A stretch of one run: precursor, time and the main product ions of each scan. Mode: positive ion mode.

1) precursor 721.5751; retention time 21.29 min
"m/z","Intensity"
"60.0809","16"
"347.2921","4"
"397.2733","100"
"398.2762","10"
"495.2628","10"
"551.3275","7"
"721.5823","6"

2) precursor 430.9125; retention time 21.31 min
"m/z","Intensity"
"64.9773","46"
"158.9635","100"

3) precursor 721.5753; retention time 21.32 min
"m/z","Intensity"
"55.0286","3"
"60.0808","68"
"347.2916","5"
"397.2731","100"
"398.2769","50"
"399.2729","6"
"439.2013","6"
"495.2640","50"
"496.2672","10"
"551.3274","35"
"552.3268","6"
"607.3865","7"

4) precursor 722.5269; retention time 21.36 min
"m/z","Intensity"
"60.0808","46"
"347.2906","6"
"397.2731","100"
"398.2763","31"
"399.2710","4"
"439.2005","6"
"495.2636","30"
"496.2674","4"
"551.3261","21"
"552.3285","4"
"607.3876","5"

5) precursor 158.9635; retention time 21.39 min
"m/z","Intensity"
"57.0700","4"
"58.9606","70"
"60.0445","4"
"64.9773","100"
"71.0853","4"
"74.0961","3"
"95.0487","4"
"98.9839","9"
"99.9866","15"
"102.0909","7"
"115.9635","18"
"116.0017","7"
"116.1067","4"
"117.9970","9"
"133.9740","11"
"134.0118","10"
"135.9699","3"

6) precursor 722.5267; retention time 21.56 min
"m/z","Intensity"
"60.0808","46"
"347.2920","6"
"397.2734","100"
"398.2770","34"
"439.1994","4"
"495.2640","33"
"496.2679","4"
"551.3262","20"
"552.3281","3"
"607.3903","6"

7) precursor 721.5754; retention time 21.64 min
"m/z","Intensity"
"60.0809","15"
"347.2913","4"
"397.2732","100"
"398.2768","9"
"495.2638","14"
"551.3224","7"
"721.5690","8"

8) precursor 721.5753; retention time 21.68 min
"m/z","Intensity"
"60.0808","76"
"73.8975","10"
"397.2730","100"
"398.2772","49"
"399.2698","9"
"439.2006","9"
"495.2633","48"
"496.2631","11"
"551.3253","33"
"552.3292","9"
"607.3918","12"

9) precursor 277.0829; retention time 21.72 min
"m/z","Intensity"
"57.0700","65"
"99.0029","30"
"121.9574","11"
"165.0541","32"
"221.1163","100"
"233.1905","11"
"235.1694","59"

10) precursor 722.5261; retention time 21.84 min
"m/z","Intensity"
"60.0808","42"
"347.2918","4"
"397.2730","100"
"398.2767","32"
"399.2734","3"
"439.2031","4"
"495.2637","34"
"551.3264","21"
"552.3308","4"
"607.3900","5"

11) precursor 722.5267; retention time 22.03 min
"m/z","Intensity"
"60.0808","44"
"347.2921","3"
"397.2731","100"
"398.2757","27"
"495.2641","29"
"551.3266","21"
"552.3282","3"
"607.3890","5"

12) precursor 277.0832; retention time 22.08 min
"m/z","Intensity"
"57.0699","51"
"61.0019","5"
"70.8802","5"
"71.9368","40"
"71.9413","100"
"74.8797","5"
"99.0030","20"
"100.9989","10"
"133.0641","5"
"165.0542","8"
"192.9896","5"
"195.7654","5"
"221.1164","70"
"235.1686","54"

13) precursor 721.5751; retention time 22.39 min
"m/z","Intensity"
"60.0808","44"
"347.2919","3"
"397.2734","100"
"398.2770","30"
"399.2738","3"
"439.2026","4"
"495.2630","31"
"496.2675","5"
"551.3268","22"
"607.3849","5"
"721.5731","5"

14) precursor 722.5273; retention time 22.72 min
"m/z","Intensity"
"60.0808","45"
"234.0067","4"
"347.2914","4"
"397.2733","100"
"398.2763","33"
"399.2764","4"
"439.2018","8"
"495.2640","33"
"496.2668","4"
"551.3271","24"
"552.3304","5"
"607.3881","5"

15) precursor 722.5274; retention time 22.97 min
"m/z","Intensity"
"60.0809","48"
"347.2905","6"
"397.2734","100"
"398.2766","34"
"439.2003","7"
"495.2639","36"
"496.2637","5"
"551.3268","24"
"607.3876","6"

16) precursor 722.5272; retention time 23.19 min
"m/z","Intensity"
"60.0809","52"
"347.2905","4"
"397.2736","100"
"398.2770","31"
"439.2004","4"
"495.2641","36"
"496.2654","4"
"551.3253","22"
"552.3293","5"
"607.3911","5"

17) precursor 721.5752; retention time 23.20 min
"m/z","Intensity"
"60.0808","17"
"347.2910","4"
"397.2733","100"
"398.2760","10"
"495.2632","12"
"551.3286","7"
"607.3904","3"
"721.5761","7"

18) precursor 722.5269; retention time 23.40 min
"m/z","Intensity"
"60.0809","46"
"347.2907","5"
"397.2734","100"
"398.2769","30"
"399.2741","3"
"439.2003","5"
"495.2643","38"
"496.2670","4"
"551.3267","19"
"552.3297","5"
"607.3884","4"

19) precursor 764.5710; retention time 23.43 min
"m/z","Intensity"
"60.0444","100"
"100.1116","5"
"102.0910","32"
"102.1274","32"

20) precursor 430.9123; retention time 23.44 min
"m/z","Intensity"
"64.9773","41"
"158.9635","100"

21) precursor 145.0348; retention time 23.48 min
"m/z","Intensity"
"57.0700","5"
"62.9290","8"
"88.1117","12"
"97.0074","5"
"103.9550","3"
"121.9657","69"
"122.0188","100"
"140.0294","7"
"145.0344","4"

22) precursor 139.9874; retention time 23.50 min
"m/z","Intensity"
"55.9345","8"
"57.9349","9"
"58.9605","81"
"68.9945","3"
"74.0961","18"
"81.0696","3"
"95.0852","4"
"97.0643","5"
"98.0960","4"
"99.9865","9"
"113.9633","3"
"116.9715","100"
"117.9969","10"
"123.0801","4"
"134.0117","3"
"139.9874","4"

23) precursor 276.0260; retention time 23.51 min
"m/z","Intensity"
"57.0701","30"
"72.0584","100"
"99.9868","4"
"105.0335","5"
"247.2056","43"
"248.2073","8"

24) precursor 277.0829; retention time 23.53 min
"m/z","Intensity"
"55.9275","8"
"57.0700","67"
"64.9278","7"
"74.9919","7"
"86.0805","8"
"99.0028","32"
"102.8680","9"
"111.0795","8"
"139.9672","10"
"165.0540","11"
"221.1169","100"
"235.1686","82"
"247.1373","8"

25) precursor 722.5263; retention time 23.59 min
"m/z","Intensity"
"60.0808","50"
"347.2907","4"
"397.2731","100"
"398.2761","37"
"399.2756","4"
"439.1993","7"
"495.2644","36"
"496.2685","5"
"551.3270","24"
"552.3296","5"
"607.3886","5"

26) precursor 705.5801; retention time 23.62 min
"m/z","Intensity"
"60.0808","2"
"87.0436","3"
"89.0596","2"
"158.9628","1"
"453.3007","2"
"495.2638","1"
"705.5798","100"

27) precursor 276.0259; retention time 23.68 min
"m/z","Intensity"
"57.0698","76"
"99.9869","20"
"105.0329","14"
"117.9970","41"
"175.1107","18"
"193.9392","12"
"247.2045","100"

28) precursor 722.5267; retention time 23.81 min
"m/z","Intensity"
"60.0808","42"
"347.2898","4"
"397.2732","100"
"398.2766","29"
"439.2003","5"
"495.2647","33"
"496.2670","6"
"551.3268","21"
"607.3892","4"

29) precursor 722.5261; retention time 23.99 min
"m/z","Intensity"
"60.0808","52"
"347.2903","4"
"397.2731","100"
"398.2769","31"
"439.1992","4"
"495.2644","35"
"551.3265","20"
"552.3303","4"
"607.3876","4"

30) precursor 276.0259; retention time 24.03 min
"m/z","Intensity"
"57.0700","100"
"89.9775","12"
"90.9985","10"
"99.0032","15"
"99.9864","19"
"117.9974","12"
"150.9293","12"
"175.1106","18"
"206.9776","15"
"215.0873","23"
"247.2045","56"
"248.2078","21"

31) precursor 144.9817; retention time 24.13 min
"m/z","Intensity"
"57.0700","4"
"62.9290","8"
"88.1117","13"
"97.0072","5"
"103.9549","3"
"121.9657","72"
"122.0188","100"
"140.0292","6"
"144.9816","3"

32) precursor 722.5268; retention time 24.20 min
"m/z","Intensity"
"60.0809","51"
"347.2905","5"
"397.2734","100"
"398.2771","37"
"439.2010","5"
"495.2641","37"
"496.2681","5"
"551.3271","20"
"607.3886","7"

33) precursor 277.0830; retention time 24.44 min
"m/z","Intensity"
"57.0701","48"
"69.0538","7"
"99.0030","12"
"100.9985","8"
"159.9741","7"
"165.0544","10"
"211.0016","8"
"219.1385","7"
"219.9557","6"
"221.1163","100"
"233.1890","8"
"235.1679","58"

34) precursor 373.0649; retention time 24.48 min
"m/z","Intensity"
"72.0069","100"
"133.9744","16"
"135.9889","4"
"150.1842","4"
"175.0007","25"
"193.0107","30"
"247.9672","6"
"265.9762","6"
"283.2634","5"

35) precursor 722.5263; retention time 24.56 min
"m/z","Intensity"
"60.0808","46"
"347.2909","4"
"397.2732","100"
"398.2774","33"
"399.2703","4"
"439.2006","6"
"495.2645","36"
"496.2691","4"
"551.3267","22"
"552.3300","5"
"607.3884","4"

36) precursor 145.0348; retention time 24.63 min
"m/z","Intensity"
"57.0700","5"
"62.9291","9"
"88.1118","14"
"97.0073","5"
"121.9657","75"
"122.0188","100"
"140.0293","8"

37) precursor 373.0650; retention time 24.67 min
"m/z","Intensity"
"133.9741","22"
"151.9841","11"
"175.0002","70"
"193.0113","100"
"265.9782","15"
"283.2624","10"
"329.3086","11"

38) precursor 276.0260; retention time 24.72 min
"m/z","Intensity"
"57.0700","30"
"71.9833","100"
"71.9878","18"
"99.0035","5"
"99.9868","10"
"105.0332","8"
"117.9967","5"
"159.1139","5"
"175.1115","10"
"247.2048","28"

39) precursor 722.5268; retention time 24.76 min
"m/z","Intensity"
"60.0808","50"
"347.2921","4"
"397.2733","100"
"398.2769","33"
"399.2717","4"
"439.2015","4"
"495.2648","36"
"496.2676","6"
"551.3271","24"
"552.3328","3"
"607.3902","7"

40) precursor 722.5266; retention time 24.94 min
"m/z","Intensity"
"60.0808","50"
"347.2919","4"
"397.2732","100"
"398.2765","31"
"399.2726","5"
"439.2021","6"
"495.2643","31"
"496.2669","6"
"551.3263","23"
"552.3344","4"
"607.3873","7"

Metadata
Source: Staphylococcus aureus
Instrument: Q Exactive Plus
Strain: SA113
Extract: trypsin digest in MeOH/H2O 1:1
Material: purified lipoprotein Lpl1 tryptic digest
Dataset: Staphylococcus aureus lipopeptides
Accession: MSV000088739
